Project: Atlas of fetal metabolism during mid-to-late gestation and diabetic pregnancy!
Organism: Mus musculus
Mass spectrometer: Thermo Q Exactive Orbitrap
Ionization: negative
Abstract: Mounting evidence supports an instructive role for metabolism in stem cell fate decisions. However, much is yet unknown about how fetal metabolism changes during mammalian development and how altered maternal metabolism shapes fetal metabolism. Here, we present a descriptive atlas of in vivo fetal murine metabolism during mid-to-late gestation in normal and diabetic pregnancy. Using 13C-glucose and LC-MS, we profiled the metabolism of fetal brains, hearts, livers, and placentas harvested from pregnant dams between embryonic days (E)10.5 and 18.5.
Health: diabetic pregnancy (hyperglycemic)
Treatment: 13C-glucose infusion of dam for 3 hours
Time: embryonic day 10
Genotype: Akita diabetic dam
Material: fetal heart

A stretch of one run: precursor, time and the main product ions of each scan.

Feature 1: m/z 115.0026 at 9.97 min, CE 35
ProductMz|RA
71.0127|1000
115.0027|113
68.9947|97
71.0489|97
103.0533|35
105.0952|33

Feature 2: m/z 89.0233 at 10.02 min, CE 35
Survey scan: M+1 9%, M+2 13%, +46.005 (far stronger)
ProductMz|RA
89.0233|1000
60.9918|82
59.0126|26
87.0075|26
74.9895|23
71.0127|21

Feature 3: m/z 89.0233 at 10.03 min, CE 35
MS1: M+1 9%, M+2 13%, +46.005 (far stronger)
ProductMz|RA
74.9896|1000
59.0125|179
75.9609|167
58.0047|71

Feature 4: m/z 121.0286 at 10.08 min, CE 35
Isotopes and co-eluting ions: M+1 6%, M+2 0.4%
ProductMz|RA
121.0285|1000
93.0334|129
94.9919|86
108.0205|21
106.0439|15

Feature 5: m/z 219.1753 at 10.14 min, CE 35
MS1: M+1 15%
ProductMz|RA
219.1753|1000
78.9578|10
200.9024|7

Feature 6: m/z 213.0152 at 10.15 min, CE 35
ProductMz|RA
78.9578|1000
81.0333|965
125.0236|917
97.0397|713
156.0171|616
125.0350|545
112.0032|352
82.0287|322

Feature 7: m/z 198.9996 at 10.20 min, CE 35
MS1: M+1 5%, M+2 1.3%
ProductMz|RA
128.9959|1000
68.9946|278
78.9578|225
58.9927|208
146.9868|144
176.9410|32
96.9588|21
129.0354|20

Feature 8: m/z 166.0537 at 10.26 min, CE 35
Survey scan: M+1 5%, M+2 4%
ProductMz|RA
166.0535|1000
79.9561|319
80.9640|27
122.0319|9

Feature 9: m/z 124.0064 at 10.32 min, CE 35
ProductMz|RA
124.0063|1000
79.9561|161
81.9193|120
71.9308|101

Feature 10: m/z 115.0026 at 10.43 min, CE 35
ProductMz|RA
71.0127|1000
71.0489|99
115.0027|73
68.9945|58
59.0127|54

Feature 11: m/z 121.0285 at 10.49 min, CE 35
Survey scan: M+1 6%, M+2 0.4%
ProductMz|RA
121.0285|1000
93.0335|135
94.9921|94
79.9559|13

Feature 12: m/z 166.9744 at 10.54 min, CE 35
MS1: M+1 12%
ProductMz|RA
78.9578|1000
68.9945|171
79.9562|23
